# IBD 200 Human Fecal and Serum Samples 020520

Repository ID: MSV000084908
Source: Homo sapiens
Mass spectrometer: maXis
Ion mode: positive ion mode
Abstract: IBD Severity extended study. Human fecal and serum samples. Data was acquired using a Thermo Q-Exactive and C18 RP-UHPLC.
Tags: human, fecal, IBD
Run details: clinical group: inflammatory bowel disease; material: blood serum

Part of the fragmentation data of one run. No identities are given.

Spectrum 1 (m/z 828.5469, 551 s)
828.5481 <1.000>  769.4738 <0.716>  645.4815 <0.646>  770.4780 <0.316>  646.4852 <0.266>  146.9821 <0.156>  771.4805 <0.112>  623.4982 <0.105>  86.0961 <0.091>  184.0726 <0.071>  647.4876 <0.070>  624.5059 <0.045>  478.3273 <0.030>  513.2371 <0.019>

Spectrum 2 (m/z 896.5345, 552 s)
828.5487 <1.000>  829.5499 <0.873>  769.4754 <0.356>  645.4832 <0.266>  830.5572 <0.239>  770.4695 <0.193>  550.3331 <0.160>  646.4896 <0.128>  831.5565 <0.087>  698.5276 <0.085>  103.0758 <0.073>  623.5010 <0.071>  780.5508 <0.066>  146.9822 <0.065>

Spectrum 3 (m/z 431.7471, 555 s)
184.0719 <1.000>  86.0968 <0.438>  419.2490 <0.432>  163.0154 <0.304>  177.0235 <0.252>  211.0244 <0.245>  124.9997 <0.223>  199.0005 <0.217>  382.1698 <0.213>  156.9936 <0.180>  277.0534 <0.171>  180.9767 <0.163>  198.0469 <0.152>  191.0714 <0.150>

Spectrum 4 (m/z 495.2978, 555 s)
495.2970 <1.000>  493.2313 <0.077>  184.0732 <0.066>  237.1078 <0.061>  270.3300 <0.051>  123.0407 <0.049>  413.0809 <0.040>

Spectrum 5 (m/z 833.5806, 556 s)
184.0735 <1.000>  829.5490 <0.864>  646.4857 <0.643>  770.4778 <0.601>  830.5560 <0.519>  647.4921 <0.344>  146.9826 <0.310>  771.4813 <0.307>  645.4840 <0.159>  833.5789 <0.146>  86.0967 <0.111>  478.3286 <0.103>  831.5592 <0.100>  773.5077 <0.075>

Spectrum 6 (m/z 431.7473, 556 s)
184.0734 <1.000>  86.0983 <0.685>  124.9991 <0.501>  235.0269 <0.483>  419.2578 <0.426>  189.0159 <0.420>  213.0187 <0.394>  382.1693 <0.281>  247.0219 <0.278>  211.0014 <0.265>  245.0548 <0.265>  199.0011 <0.259>  205.0269 <0.259>  221.0827 <0.237>

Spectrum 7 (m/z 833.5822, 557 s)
184.0733 <1.000>  829.5513 <0.533>  770.4772 <0.440>  646.4875 <0.419>  830.5538 <0.294>  647.4883 <0.258>  771.4789 <0.208>  146.9807 <0.159>  833.5793 <0.110>  831.5602 <0.109>  86.0966 <0.098>  645.4828 <0.097>  649.5125 <0.094>  478.3280 <0.080>

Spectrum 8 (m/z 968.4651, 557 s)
828.5468 <1.000>  829.5495 <0.659>  806.5612 <0.237>  769.4716 <0.193>  830.5574 <0.174>  968.4634 <0.170>  770.4930 <0.098>  645.4769 <0.090>  804.5529 <0.088>  159.1379 <0.066>  831.5593 <0.064>  697.5255 <0.060>  184.0721 <0.057>  771.4889 <0.054>

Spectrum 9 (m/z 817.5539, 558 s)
184.0732 <1.000>  814.6842 <0.269>  813.6815 <0.255>  806.5654 <0.151>  185.0758 <0.118>  807.5640 <0.088>  815.6836 <0.085>  814.5660 <0.054>  815.5270 <0.047>  769.4776 <0.037>  186.1232 <0.034>  808.5750 <0.029>  147.1031 <0.027>  704.4264 <0.026>

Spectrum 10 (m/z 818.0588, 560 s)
184.0718 <1.000>  814.6865 <0.505>  815.6895 <0.198>  806.5676 <0.194>  814.5387 <0.118>  815.5344 <0.113>  807.5635 <0.103>  185.0757 <0.101>  813.6689 <0.072>  186.0782 <0.047>  757.4728 <0.040>  133.0854 <0.037>  808.5644 <0.033>  131.1060 <0.028>

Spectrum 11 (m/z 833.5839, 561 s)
184.0731 <1.000>  829.5482 <0.166>  646.4842 <0.127>  830.5498 <0.115>  833.5812 <0.112>  770.4771 <0.110>  771.4788 <0.078>  146.9814 <0.068>  185.0765 <0.063>  647.4911 <0.045>  831.5617 <0.040>  649.5144 <0.031>  86.0973 <0.030>  773.5099 <0.025>

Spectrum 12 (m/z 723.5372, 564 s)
540.4720 <1.000>  664.4651 <0.939>  723.5347 <0.581>  585.5195 <0.580>  541.4771 <0.414>  665.4645 <0.399>  586.5221 <0.185>  184.0736 <0.182>  361.2718 <0.159>  666.4728 <0.151>  146.9820 <0.123>  542.4767 <0.118>  164.0096 <0.097>  337.2712 <0.095>

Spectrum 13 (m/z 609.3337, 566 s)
609.3343 <1.000>  607.3184 <0.127>  184.0716 <0.119>  104.1091 <0.087>  341.0190 <0.080>  607.3701 <0.076>  357.0667 <0.072>  266.9998 <0.060>  169.1134 <0.048>  185.0793 <0.046>

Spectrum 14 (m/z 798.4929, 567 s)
184.0732 <1.000>  678.4555 <0.259>  653.5369 <0.185>  679.4529 <0.166>  654.5422 <0.090>  422.2130 <0.090>  704.4256 <0.070>  794.5596 <0.070>  795.5705 <0.065>  292.1466 <0.063>  796.5687 <0.059>  264.2669 <0.051>  705.4288 <0.049>  652.5356 <0.048>

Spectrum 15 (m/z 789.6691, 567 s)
651.5314 <1.000>  184.0727 <0.852>  652.5347 <0.321>  786.5856 <0.259>  785.5824 <0.215>  787.6574 <0.116>  787.5869 <0.090>  185.0759 <0.086>  653.5391 <0.072>  723.5397 <0.055>  186.0785 <0.034>  724.5408 <0.028>  789.6667 <0.020>

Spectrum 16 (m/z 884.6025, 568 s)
884.6001 <1.000>  828.5432 <0.164>  829.5403 <0.069>  184.0738 <0.064>  283.0172 <0.064>  769.4752 <0.056>  89.0606 <0.034>  770.4821 <0.033>  645.4860 <0.027>  723.5386 <0.023>  881.4763 <0.018>  146.9826 <0.017>  133.0824 <0.017>  830.5570 <0.017>

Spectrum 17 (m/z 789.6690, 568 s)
184.0728 <1.000>  651.5303 <0.448>  652.5369 <0.169>  185.0755 <0.120>  653.5410 <0.032>  186.0771 <0.030>  786.5823 <0.027>  785.5844 <0.024>  385.2720 <0.022>  341.3058 <0.021>

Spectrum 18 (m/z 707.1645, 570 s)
184.0728 <1.000>  707.1644 <0.696>  185.0769 <0.187>  186.0778 <0.044>  357.0675 <0.033>  355.0662 <0.027>

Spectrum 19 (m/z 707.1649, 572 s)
184.0729 <1.000>  707.1653 <0.708>  185.0754 <0.130>  186.0766 <0.052>  357.0675 <0.022>  356.0690 <0.022>

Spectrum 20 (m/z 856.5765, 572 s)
856.5800 <1.000>  797.5049 <0.704>  854.5601 <0.674>  795.4838 <0.616>  184.0728 <0.539>  671.4958 <0.480>  673.5090 <0.425>  798.5055 <0.413>  651.5277 <0.197>  796.5060 <0.197>  723.5352 <0.149>  672.5005 <0.141>  520.5101 <0.135>  146.9823 <0.107>

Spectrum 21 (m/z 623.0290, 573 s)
623.0288 <1.000>  540.0024 <0.767>  477.9885 <0.221>  558.0141 <0.194>  475.9914 <0.128>  455.9863 <0.109>  393.9680 <0.097>  413.9736 <0.091>  541.0041 <0.087>  415.9680 <0.086>  353.9544 <0.054>  478.9886 <0.047>  331.9486 <0.041>  287.9466 <0.039>

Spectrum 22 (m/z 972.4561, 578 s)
804.5447 <1.000>  805.5434 <0.339>  806.5686 <0.271>  745.4690 <0.160>  828.5350 <0.151>  621.4881 <0.099>  746.4803 <0.088>  184.0718 <0.084>  807.5766 <0.077>  857.5797 <0.077>  829.5753 <0.063>  856.5779 <0.062>  146.9787 <0.060>  623.4983 <0.054>

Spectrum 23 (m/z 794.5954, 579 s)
184.0729 <1.000>  651.5286 <0.223>  652.5330 <0.108>  794.5910 <0.103>  185.0750 <0.086>  790.5705 <0.044>  653.5387 <0.038>  792.5682 <0.036>  146.9805 <0.028>  731.4943 <0.027>  791.5648 <0.020>

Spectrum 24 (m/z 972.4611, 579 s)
804.5430 <1.000>  805.5513 <0.425>  806.5546 <0.403>  745.4703 <0.133>  807.5640 <0.132>  828.5402 <0.082>  746.4695 <0.069>  621.4922 <0.059>  184.0695 <0.041>  117.0952 <0.040>  633.6327 <0.040>  86.0966 <0.038>  476.3072 <0.037>  146.9773 <0.035>

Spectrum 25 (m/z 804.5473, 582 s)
184.0728 <1.000>  804.5449 <0.616>  621.4810 <0.445>  745.4724 <0.420>  622.4852 <0.182>  746.4769 <0.176>  146.9812 <0.167>  747.4821 <0.062>  599.5029 <0.056>  86.0963 <0.055>  623.4902 <0.052>  185.0756 <0.045>  600.5048 <0.028>

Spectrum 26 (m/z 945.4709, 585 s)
804.5463 <1.000>  805.5470 <0.566>  184.0728 <0.463>  782.5625 <0.346>  745.4728 <0.233>  806.5544 <0.156>  783.5771 <0.128>  807.5595 <0.101>  622.4857 <0.081>  746.4755 <0.081>  621.4856 <0.068>  945.4844 <0.055>  904.4440 <0.048>  808.5598 <0.045>

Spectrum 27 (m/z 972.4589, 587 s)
804.5459 <1.000>  805.5436 <0.433>  745.4717 <0.204>  806.5551 <0.138>  746.4769 <0.070>  621.4835 <0.058>  807.5692 <0.047>  904.4691 <0.030>  748.4950 <0.028>  335.2353 <0.027>  622.4777 <0.025>  902.5747 <0.023>  905.4688 <0.022>

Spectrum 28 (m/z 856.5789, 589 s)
856.5733 <1.000>  797.5017 <0.594>  798.5139 <0.442>  673.5164 <0.437>  184.0715 <0.321>  804.5459 <0.255>  674.5161 <0.195>  146.9838 <0.128>  133.0886 <0.113>  675.5272 <0.094>  745.4770 <0.091>  854.5518 <0.090>  86.0952 <0.088>  89.0590 <0.082>

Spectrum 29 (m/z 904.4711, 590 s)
904.4702 <1.000>  305.9792 <0.803>  306.9820 <0.171>  602.2456 <0.160>  307.9768 <0.076>  902.4805 <0.069>  599.4993 <0.063>  603.2465 <0.062>  804.5581 <0.055>  283.0119 <0.046>  648.2353 <0.041>  303.9824 <0.039>  111.1142 <0.037>  123.0890 <0.036>

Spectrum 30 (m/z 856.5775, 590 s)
856.5732 <1.000>  797.5029 <0.648>  673.5123 <0.405>  804.5481 <0.317>  184.0721 <0.302>  798.5060 <0.260>  854.5727 <0.188>  146.9798 <0.144>  674.5184 <0.138>  671.4923 <0.132>  745.4808 <0.107>  796.5138 <0.106>  675.5167 <0.101>  795.4973 <0.100>

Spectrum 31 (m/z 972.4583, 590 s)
804.5442 <1.000>  805.5483 <0.560>  806.5576 <0.231>  745.4669 <0.165>  746.4733 <0.108>  621.4777 <0.082>  747.4938 <0.055>  807.5624 <0.052>  307.1515 <0.043>  146.9803 <0.030>  748.4813 <0.027>  804.4559 <0.027>  856.5809 <0.026>  305.9803 <0.026>

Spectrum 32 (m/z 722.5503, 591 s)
722.5475 <1.000>  184.0722 <0.301>  337.2727 <0.274>  363.2880 <0.248>  664.4586 <0.099>  390.2692 <0.071>  540.4756 <0.064>  338.2745 <0.058>  541.4852 <0.056>  133.0854 <0.051>  97.0660 <0.050>  685.4268 <0.049>  146.9828 <0.044>  720.4917 <0.040>

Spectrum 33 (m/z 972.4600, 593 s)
804.5449 <1.000>  805.5443 <0.503>  806.5495 <0.101>  746.4782 <0.095>  745.4850 <0.081>  807.5622 <0.080>  184.0674 <0.045>  622.4885 <0.031>  832.5851 <0.027>  627.5532 <0.027>  956.7479 <0.026>  266.1212 <0.023>

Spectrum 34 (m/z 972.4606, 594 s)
804.5498 <1.000>  805.5497 <0.271>  745.4752 <0.145>  806.5580 <0.144>  621.4753 <0.105>  746.4758 <0.075>  184.0731 <0.051>  830.5739 <0.050>  86.0943 <0.049>  622.4830 <0.041>  832.5760 <0.035>  828.5360 <0.034>  747.4816 <0.033>  804.4582 <0.033>

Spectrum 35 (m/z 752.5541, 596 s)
184.0728 <1.000>  611.5335 <0.152>  363.2883 <0.110>  695.4529 <0.109>  613.5480 <0.103>  147.0982 <0.066>  750.5418 <0.065>  390.2756 <0.063>  571.4824 <0.061>  572.4735 <0.061>  612.5493 <0.060>  752.5443 <0.059>  86.0973 <0.058>  146.9807 <0.055>

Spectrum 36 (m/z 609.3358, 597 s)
609.3351 <1.000>  266.2820 <0.175>  607.3066 <0.074>  123.0416 <0.061>  184.0737 <0.059>  284.2906 <0.053>  340.3591 <0.052>  435.1980 <0.050>  267.1145 <0.048>  221.1103 <0.045>  381.1827 <0.045>  137.0559 <0.042>  237.1081 <0.042>  309.1285 <0.040>

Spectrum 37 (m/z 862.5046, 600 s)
804.5455 <1.000>  805.5481 <0.483>  745.4689 <0.406>  184.0733 <0.321>  806.5501 <0.302>  146.9821 <0.184>  746.4706 <0.150>  621.4939 <0.123>  862.4966 <0.099>  622.4910 <0.080>  601.5097 <0.069>  262.0500 <0.067>  487.3171 <0.066>  675.5303 <0.066>

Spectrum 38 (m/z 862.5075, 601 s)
804.5461 <1.000>  805.5455 <0.449>  745.4693 <0.356>  862.5024 <0.234>  806.5399 <0.195>  621.4826 <0.193>  184.0697 <0.136>  746.4777 <0.112>  807.5637 <0.105>  86.0973 <0.067>  622.4841 <0.061>  860.6142 <0.055>  799.5181 <0.053>  147.1017 <0.052>

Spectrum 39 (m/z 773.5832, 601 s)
184.0726 <1.000>  385.2720 <0.576>  628.5322 <0.282>  629.5399 <0.171>  386.2742 <0.111>  185.0760 <0.102>  342.3057 <0.074>  392.2877 <0.071>  341.3033 <0.054>  630.5472 <0.053>  635.5364 <0.035>  355.0712 <0.033>  773.5812 <0.033>  119.0836 <0.028>

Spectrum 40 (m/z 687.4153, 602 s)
687.4107 <1.000>  184.0736 <0.357>  685.4321 <0.217>  685.3625 <0.089>  267.1121 <0.037>  685.5601 <0.036>  684.3490 <0.035>  124.9967 <0.032>  193.0854 <0.032>  123.0452 <0.029>  186.1262 <0.027>  277.1361 <0.027>  409.2373 <0.026>  529.5057 <0.025>

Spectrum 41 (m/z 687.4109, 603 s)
687.4086 <1.000>  184.0728 <0.805>  685.4353 <0.289>  685.3616 <0.135>  133.0868 <0.114>  185.0780 <0.093>  389.2098 <0.069>  414.2961 <0.057>  237.1009 <0.051>  342.1751 <0.051>  684.5270 <0.050>  341.1595 <0.049>  488.2477 <0.048>  309.9506 <0.047>

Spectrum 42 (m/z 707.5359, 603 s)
184.0726 <1.000>  185.0776 <0.112>  123.0458 <0.020>

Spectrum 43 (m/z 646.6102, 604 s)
262.2513 <1.000>  264.2666 <0.263>  263.2550 <0.166>  237.1068 <0.109>  280.2620 <0.094>  252.2660 <0.091>  251.2555 <0.081>  628.6044 <0.073>  95.0897 <0.068>  137.0579 <0.066>  643.5317 <0.062>  266.2860 <0.061>  250.2487 <0.059>  351.1763 <0.059>

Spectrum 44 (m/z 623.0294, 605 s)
623.0266 <1.000>  540.0009 <0.758>  477.9847 <0.241>  558.0110 <0.223>  455.9811 <0.153>  475.9909 <0.126>  393.9689 <0.124>  541.0072 <0.123>  262.2508 <0.121>  415.9644 <0.072>  478.9838 <0.050>  413.9739 <0.049>  331.9528 <0.038>

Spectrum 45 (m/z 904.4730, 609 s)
305.9769 <1.000>  904.4655 <0.714>  306.9803 <0.257>  602.2495 <0.073>  515.2000 <0.065>  602.5173 <0.058>  819.5812 <0.055>  184.0726 <0.054>  89.0608 <0.052>  231.1043 <0.052>  737.5265 <0.051>  732.5253 <0.049>

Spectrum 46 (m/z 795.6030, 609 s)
184.0723 <1.000>  653.5461 <0.084>  185.0753 <0.071>  755.4953 <0.070>  164.0071 <0.058>  795.6014 <0.055>  792.5664 <0.028>  657.5198 <0.024>  146.9801 <0.022>  791.5602 <0.021>  120.9645 <0.021>

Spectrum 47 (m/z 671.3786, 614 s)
671.3768 <1.000>  184.0712 <0.085>  669.3312 <0.048>  138.0621 <0.041>  668.5986 <0.039>  409.2179 <0.036>  669.5944 <0.036>  367.1697 <0.033>  368.3782 <0.031>  507.3095 <0.030>  249.1080 <0.029>  421.1850 <0.029>  325.1540 <0.029>

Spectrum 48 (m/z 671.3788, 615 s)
671.3770 <1.000>  184.0722 <0.048>  669.3261 <0.044>  197.0753 <0.042>  169.0453 <0.038>  225.0685 <0.037>  237.1157 <0.032>  252.9630 <0.031>  254.1106 <0.031>  501.2320 <0.031>  235.1290 <0.030>  221.1161 <0.029>  323.1446 <0.029>  371.1822 <0.029>

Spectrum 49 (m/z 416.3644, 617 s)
151.0745 <1.000>  150.0677 <0.302>  191.1040 <0.222>  416.3624 <0.159>  152.0804 <0.120>  135.0771 <0.105>  80.9486 <0.086>  138.0664 <0.080>  177.0927 <0.068>  95.0842 <0.059>  123.0769 <0.054>  117.9596 <0.050>  136.0874 <0.046>

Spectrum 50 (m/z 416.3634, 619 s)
151.0748 <1.000>  191.1069 <0.287>  416.3591 <0.184>  150.0665 <0.175>  152.0853 <0.066>  122.0740 <0.056>  148.0735 <0.043>  209.0834 <0.036>  123.0873 <0.031>

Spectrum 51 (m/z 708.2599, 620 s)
184.0721 <1.000>  667.2266 <0.954>  669.2299 <0.469>  668.2356 <0.411>  670.2465 <0.120>  185.0742 <0.117>  705.4716 <0.111>  653.1970 <0.088>  651.1896 <0.079>  541.3098 <0.070>  137.0557 <0.070>  706.5299 <0.068>  249.1118 <0.057>  365.1984 <0.057>

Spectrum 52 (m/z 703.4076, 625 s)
184.0716 <1.000>  671.3734 <0.556>  672.3782 <0.232>  701.4304 <0.098>  645.3597 <0.096>  673.3873 <0.074>  685.3884 <0.067>  648.3535 <0.063>  483.2163 <0.061>  701.3772 <0.059>  700.4200 <0.053>  237.1129 <0.052>  338.3342 <0.048>  137.0589 <0.048>

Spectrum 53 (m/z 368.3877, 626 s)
368.3865 <1.000>  88.0752 <0.116>  69.0714 <0.100>  116.1043 <0.096>  102.0941 <0.094>  125.0959 <0.084>  107.0868 <0.082>  123.0417 <0.078>  100.0754 <0.074>  135.1148 <0.066>  109.1004 <0.061>  83.0843 <0.057>  95.0870 <0.054>  97.0978 <0.050>

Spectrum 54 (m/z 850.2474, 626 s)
355.0676 <1.000>  371.0987 <0.806>  429.0847 <0.350>  356.0672 <0.319>  372.0996 <0.281>  223.0605 <0.232>  445.1160 <0.207>  357.0643 <0.202>  299.0603 <0.169>  446.1177 <0.142>  373.0964 <0.141>  359.0240 <0.136>  281.0503 <0.132>  341.0158 <0.109>

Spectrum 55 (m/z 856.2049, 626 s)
856.1973 <1.000>  355.0658 <0.416>  357.0669 <0.378>  373.0962 <0.289>  372.1001 <0.260>  356.0688 <0.249>  371.0959 <0.202>  184.0708 <0.175>  358.0703 <0.166>  431.0777 <0.155>  429.0858 <0.143>  374.0965 <0.121>  341.0127 <0.116>  446.1162 <0.105>

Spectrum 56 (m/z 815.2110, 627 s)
184.0719 <1.000>  264.2679 <0.551>  355.0675 <0.228>  632.6270 <0.223>  185.0768 <0.164>  356.0729 <0.156>  811.5881 <0.126>  265.2695 <0.126>  281.0479 <0.126>  754.5201 <0.120>  795.6825 <0.118>  794.6667 <0.102>  147.1010 <0.090>  299.0588 <0.086>

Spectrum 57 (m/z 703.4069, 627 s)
184.0712 <1.000>  223.0603 <0.131>  671.3754 <0.127>  672.3750 <0.121>  371.0958 <0.102>  281.0517 <0.097>  701.4311 <0.089>  701.5721 <0.082>  363.2485 <0.068>  381.1890 <0.067>  356.0732 <0.060>  123.0398 <0.058>  193.0806 <0.052>  701.3822 <0.050>

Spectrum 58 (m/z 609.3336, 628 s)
609.3328 <1.000>  607.3237 <0.103>  221.1094 <0.063>  356.0619 <0.051>  606.3727 <0.047>  331.1792 <0.046>  73.0482 <0.044>  355.0634 <0.039>  253.1392 <0.039>  309.1172 <0.036>  285.0144 <0.036>  606.3275 <0.035>

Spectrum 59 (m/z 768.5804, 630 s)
184.0718 <1.000>  627.5277 <0.169>  341.3014 <0.126>  624.4964 <0.095>  768.5692 <0.079>  185.0753 <0.067>  766.5689 <0.044>  179.0003 <0.042>  194.9961 <0.041>  95.0856 <0.038>  282.1049 <0.033>  625.5270 <0.031>  623.5039 <0.031>  435.2823 <0.029>

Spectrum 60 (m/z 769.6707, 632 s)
184.0716 <1.000>  769.6677 <0.204>  627.5270 <0.113>  185.0759 <0.111>  628.5381 <0.084>  625.5077 <0.045>  197.0101 <0.042>  435.2747 <0.033>  341.3009 <0.031>  624.5050 <0.028>  449.2869 <0.026>  173.1284 <0.023>  123.0792 <0.022>  371.1623 <0.021>

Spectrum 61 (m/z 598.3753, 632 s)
124.0861 <1.000>  179.0034 <0.105>  125.0896 <0.086>  194.9936 <0.086>  283.0815 <0.080>  210.9910 <0.074>  309.1599 <0.065>  312.1520 <0.058>  280.1108 <0.056>  180.1094 <0.054>  281.0496 <0.054>  417.2637 <0.054>

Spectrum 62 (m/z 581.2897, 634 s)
452.3586 <1.000>  266.2806 <0.193>  453.3571 <0.128>  312.3231 <0.115>  561.5761 <0.064>  267.2836 <0.062>  123.0414 <0.053>  578.6559 <0.044>  181.0779 <0.040>  235.1335 <0.039>  325.1590 <0.035>  578.5814 <0.034>  177.0865 <0.033>  221.1093 <0.033>

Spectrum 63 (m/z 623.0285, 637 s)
623.0234 <1.000>  539.9984 <0.723>  558.0099 <0.206>  477.9839 <0.154>  393.9678 <0.121>  475.9896 <0.087>  455.9899 <0.072>  415.9681 <0.072>  125.9915 <0.060>  413.9724 <0.057>  540.9960 <0.053>  209.0780 <0.048>  289.9420 <0.047>  353.9519 <0.047>

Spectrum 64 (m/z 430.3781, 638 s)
165.0889 <1.000>  164.0810 <0.419>  430.3782 <0.190>  166.0913 <0.153>  177.0889 <0.114>  219.1412 <0.114>  205.1211 <0.107>  149.0965 <0.099>  178.0925 <0.077>  137.0949 <0.055>  167.0690 <0.055>  125.0593 <0.051>  159.1149 <0.046>

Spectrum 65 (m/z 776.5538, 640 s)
184.0712 <1.000>  385.2744 <0.157>  392.2935 <0.072>  185.0771 <0.070>  773.5864 <0.057>  386.2672 <0.052>  519.2587 <0.042>  597.4734 <0.041>  439.2256 <0.040>  307.2975 <0.037>  357.0410 <0.035>  772.5652 <0.035>  774.5732 <0.034>  149.1035 <0.033>

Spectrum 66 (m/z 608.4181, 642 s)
608.4122 <1.000>  381.1790 <0.316>  605.3979 <0.310>  253.0995 <0.304>  107.9664 <0.267>  185.0855 <0.258>  237.1061 <0.251>  295.1144 <0.251>  277.1329 <0.242>  285.0060 <0.218>  319.1843 <0.215>  283.2563 <0.209>  194.0921 <0.206>  223.0644 <0.206>

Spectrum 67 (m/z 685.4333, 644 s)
685.4246 <1.000>  683.3319 <0.095>  184.0718 <0.074>  311.1382 <0.068>  560.5004 <0.051>  325.1511 <0.049>  374.1869 <0.048>  385.1731 <0.048>  627.2956 <0.047>  683.5372 <0.046>  683.4261 <0.045>  339.1354 <0.043>  569.2923 <0.042>  299.0569 <0.041>

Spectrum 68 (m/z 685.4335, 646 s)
685.4249 <1.000>  683.5399 <0.106>  137.0570 <0.094>  683.6175 <0.088>  184.0687 <0.083>  683.3336 <0.078>  683.3920 <0.072>  80.9484 <0.063>  682.3447 <0.055>  351.1694 <0.053>  381.1729 <0.051>  251.1239 <0.047>  629.4667 <0.047>

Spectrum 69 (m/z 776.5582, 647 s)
184.0721 <1.000>  385.2681 <0.208>  146.9792 <0.099>  355.0683 <0.089>  185.0761 <0.075>  773.5817 <0.067>  721.4641 <0.066>  386.2786 <0.065>  478.3269 <0.054>  722.4673 <0.049>  363.1801 <0.048>  774.5236 <0.048>  374.1044 <0.045>  241.0645 <0.044>

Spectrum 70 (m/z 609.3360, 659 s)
209.0762 <1.000>  607.2954 <0.932>  295.1407 <0.758>  191.1017 <0.606>  80.9437 <0.599>  365.1902 <0.568>  607.5120 <0.538>  123.0430 <0.523>  221.1103 <0.500>  250.2510 <0.492>  165.0505 <0.485>  311.1473 <0.485>  437.2198 <0.485>  137.0534 <0.432>

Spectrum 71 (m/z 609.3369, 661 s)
607.3052 <1.000>  607.5077 <0.640>  123.0400 <0.534>  325.1583 <0.450>  549.2601 <0.450>  351.1687 <0.416>  193.0794 <0.393>  295.1472 <0.371>  267.1185 <0.360>  353.1554 <0.348>  355.0606 <0.343>  169.0421 <0.331>

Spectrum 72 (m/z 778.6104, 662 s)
184.0700 <1.000>  86.0955 <0.101>  639.4843 <0.083>  721.4609 <0.064>  640.4893 <0.049>  385.2658 <0.047>  597.4896 <0.039>  722.4605 <0.034>  335.1932 <0.028>

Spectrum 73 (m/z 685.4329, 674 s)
685.4183 <1.000>

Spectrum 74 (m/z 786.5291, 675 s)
124.0845 <1.000>  663.4368 <0.589>  184.0701 <0.559>  607.3753 <0.390>  122.0951 <0.269>  551.3167 <0.205>  664.4407 <0.196>  608.3861 <0.143>  783.5447 <0.089>  125.0875 <0.080>  665.4545 <0.050>  495.2521 <0.049>  552.3199 <0.048>  609.3809 <0.042>

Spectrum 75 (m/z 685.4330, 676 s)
685.4176 <1.000>

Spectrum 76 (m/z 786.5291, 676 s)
124.0844 <1.000>  663.4355 <0.386>  607.3754 <0.344>  122.0938 <0.309>  551.3171 <0.214>  184.0690 <0.192>  664.4368 <0.138>  608.3794 <0.115>  495.2551 <0.098>  552.3196 <0.089>  125.0851 <0.078>  665.4391 <0.053>  496.2564 <0.046>  123.0959 <0.045>

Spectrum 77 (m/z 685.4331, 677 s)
685.4186 <1.000>

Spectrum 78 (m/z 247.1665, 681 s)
124.0840 <1.000>  148.0831 <0.293>  107.0587 <0.110>  165.1118 <0.081>  83.0583 <0.076>  88.0735 <0.041>  125.0926 <0.040>  66.0336 <0.039>  108.0614 <0.038>

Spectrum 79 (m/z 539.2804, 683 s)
282.2726 <1.000>  536.6012 <0.360>  283.2802 <0.185>  299.2994 <0.175>  281.2859 <0.164>  237.1015 <0.130>  537.2460 <0.126>  537.3198 <0.115>  537.5990 <0.111>  311.2873 <0.094>  205.0740 <0.077>  279.1507 <0.069>  293.1256 <0.068>  249.0994 <0.064>

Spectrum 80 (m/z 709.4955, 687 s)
641.4904 <1.000>  642.4983 <0.510>  643.5038 <0.141>  341.2110 <0.078>  409.1685 <0.066>  221.1107 <0.064>  255.1092 <0.055>  265.0969 <0.053>  635.3131 <0.048>  223.0854 <0.047>  420.1819 <0.046>  434.9789 <0.046>

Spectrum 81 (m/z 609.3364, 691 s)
607.3110 <1.000>  237.1044 <0.917>  193.0777 <0.876>  323.1429 <0.856>  123.0377 <0.814>  245.0728 <0.773>  307.1060 <0.763>  158.9571 <0.722>  363.1615 <0.680>  179.0672 <0.639>  545.4294 <0.629>  606.4490 <0.608>  235.1269 <0.598>  191.0250 <0.588>

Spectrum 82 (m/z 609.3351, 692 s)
607.2972 <1.000>  223.0847 <0.845>  123.0384 <0.773>  265.1347 <0.764>  311.1408 <0.754>  237.1074 <0.718>  309.1595 <0.673>  307.1760 <0.618>  283.1507 <0.591>  347.1364 <0.582>  82.9427 <0.573>  435.2242 <0.564>  200.9475 <0.554>  289.1392 <0.554>

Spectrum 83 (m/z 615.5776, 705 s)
613.3271 <1.000>  123.0388 <0.578>  158.9590 <0.332>  177.0904 <0.313>  483.2385 <0.274>  613.4151 <0.238>  319.2101 <0.234>  291.1475 <0.227>

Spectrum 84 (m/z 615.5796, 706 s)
613.3162 <1.000>  267.1112 <0.420>  613.4987 <0.360>  156.9770 <0.336>  343.2127 <0.332>  399.1606 <0.322>  125.0187 <0.318>  295.1045 <0.304>  410.1769 <0.299>  163.0683 <0.294>  265.1466 <0.294>  226.9457 <0.266>

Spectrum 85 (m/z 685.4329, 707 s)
683.4041 <1.000>  683.6012 <0.861>  317.2011 <0.834>  211.0849 <0.785>  263.1959 <0.695>  343.2138 <0.674>  90.9737 <0.618>  181.0739 <0.618>  683.3378 <0.556>  148.9783 <0.521>  252.1171 <0.479>  329.1501 <0.451>  158.9622 <0.445>  307.1483 <0.445>

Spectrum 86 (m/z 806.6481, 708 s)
184.0676 <1.000>  621.4590 <0.376>  804.5153 <0.358>  745.4545 <0.209>  622.4695 <0.208>  672.6046 <0.162>  146.9771 <0.159>  746.4510 <0.104>  670.6005 <0.085>  737.5723 <0.078>  599.4825 <0.074>  319.2278 <0.071>  600.4824 <0.063>

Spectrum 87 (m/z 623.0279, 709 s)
539.9877 <1.000>  393.9554 <0.307>  557.9965 <0.269>  264.2604 <0.209>  620.3726 <0.201>  477.9742 <0.192>  307.1387 <0.184>  351.1642 <0.171>  90.9736 <0.159>  291.1426 <0.154>  254.2391 <0.152>  223.0904 <0.150>  559.0110 <0.150>  267.1161 <0.144>

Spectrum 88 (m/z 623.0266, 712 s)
539.9875 <1.000>  477.9740 <0.684>  393.9526 <0.293>  455.9683 <0.291>  558.0010 <0.257>  311.2875 <0.234>  293.1318 <0.196>  158.9608 <0.183>  413.9657 <0.177>  217.0399 <0.159>  337.1502 <0.159>  415.9664 <0.157>  621.3083 <0.153>  559.1195 <0.145>

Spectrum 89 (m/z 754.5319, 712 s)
184.0682 <1.000>  240.9623 <0.095>  571.4393 <0.085>  367.1656 <0.083>  695.4399 <0.078>  86.0935 <0.071>  146.9790 <0.065>  185.0709 <0.062>  237.1380 <0.059>  183.0632 <0.059>  198.9929 <0.059>  638.9884 <0.057>  572.4483 <0.054>  309.1218 <0.053>

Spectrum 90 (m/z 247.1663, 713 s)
124.0829 <1.000>  107.0583 <0.181>  148.0836 <0.160>  83.0589 <0.080>  66.0342 <0.058>  148.1109 <0.041>

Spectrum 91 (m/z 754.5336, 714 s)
184.0678 <1.000>  695.4394 <0.156>  571.4468 <0.154>  754.5227 <0.107>  146.9775 <0.102>  226.9419 <0.080>  197.0712 <0.061>  572.4590 <0.060>  86.0929 <0.058>  583.1285 <0.048>  685.3148 <0.045>  205.0314 <0.045>  185.0699 <0.038>  696.4460 <0.036>
